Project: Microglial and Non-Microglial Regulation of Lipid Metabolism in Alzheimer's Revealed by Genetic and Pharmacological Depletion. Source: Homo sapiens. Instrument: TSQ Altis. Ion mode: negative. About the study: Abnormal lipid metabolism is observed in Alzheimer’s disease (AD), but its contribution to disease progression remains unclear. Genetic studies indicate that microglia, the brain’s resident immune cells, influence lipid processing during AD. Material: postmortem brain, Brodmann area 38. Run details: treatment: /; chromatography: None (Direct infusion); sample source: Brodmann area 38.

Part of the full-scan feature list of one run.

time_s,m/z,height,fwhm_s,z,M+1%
47,652.7,4.8e4,9,-,-
47,604.4,4.7e4,10,-,-
47,640.8,4.4e4,6,-,-
47,901.7,4.1e4,7,-,-
47,669.4,3.4e4,12,-,-
47,931.9,3.2e4,7,-,-
47,655.8,3.2e4,14,-,-
47,784.8,7.1e4,10,-,-
47,683.0,5.8e4,8,-,-
47,787.3,5.4e4,10,-,-
47,692.1,4.5e4,8,-,-
47,654.1,4.1e4,20,-,-
47,662.5,3.9e4,6,-,-
47,992.6,3.7e4,10,-,-
47,873.3,3.6e4,6,-,-
47,994.3,3.6e4,10,-,-
47,924.6,3.5e4,15,-,-
47,912.3,3.2e4,5,-,-
47,980.9,3.1e4,6,-,-
47,627.5,3.0e4,4,-,-
48,880.3,4.8e4,14,1,73
48,817.2,4.5e4,6,-,-
48,871.5,4.1e4,12,-,-
48,612.0,4.0e4,10,-,-
48,958.1,3.4e4,10,-,-
48,998.5,2.5e4,6,-,-
49,754.5,1.1e5,34,-,-
49,708.0,8.0e4,9,-,-
49,619.2,7.9e4,10,-,-
49,758.8,6.3e4,10,-,-
49,903.0,5.5e4,11,1,84
49,892.2,5.0e4,8,-,-
49,877.0,4.8e4,14,-,-
49,637.6,4.8e4,6,-,-
49,995.3,4.1e4,5,1,59
49,933.7,3.9e4,7,-,-
49,908.8,3.2e4,12,-,-
49,978.5,2.3e4,6,-,-
50,662.1,5.7e4,11,-,-
50,672.9,4.8e4,6,-,-
50,720.8,4.3e4,10,-,-
50,981.5,4.2e4,7,-,-
50,607.6,4.2e4,4,-,-
50,939.0,4.0e4,9,-,-
50,900.2,3.8e4,9,-,-
50,706.1,3.5e4,10,-,-
50,915.8,2.9e4,6,-,-
51,642.4,4.8e4,12,-,-
51,720.0,4.1e4,6,-,-
51,913.6,3.8e4,15,-,-
51,634.5,3.7e4,5,-,-
51,921.7,3.1e4,7,-,-
51,807.9,5.0e4,4,-,-
51,633.5,4.4e4,6,-,-
51,610.4,3.7e4,4,-,-
51,660.2,3.2e4,4,-,-
51,954.9,2.6e4,10,-,-
51,984.1,2.4e4,5,1,99
52,760.6,7.0e4,10,-,-
52,649.7,4.1e4,9,-,-
52,999.4,3.2e4,3,-,-
52,948.6,2.3e4,9,-,-
53,771.2,7.2e4,7,-,-
53,691.3,5.2e4,8,-,-
53,710.8,4.6e4,6,-,-
53,648.7,4.0e4,14,-,-
53,971.3,4.0e4,8,-,-
53,950.9,3.2e4,7,-,-
53,856.1,3.0e4,4,-,-
53,943.9,2.9e4,11,-,-
54,798.9,5.4e4,5,-,-
54,912.0,3.3e4,2,-,-
55,972.7,3.3e4,6,-,-
55,991.8,2.9e4,4,-,-
55,925.0,4.3e4,4,-,-
55,648.0,3.2e4,14,-,-
55,978.0,2.2e4,5,-,-
56,705.2,5.3e4,4,-,-
57,715.7,7.8e4,4,-,-
57,853.4,4.6e4,6,-,-
59,911.1,4.4e4,6,-,-
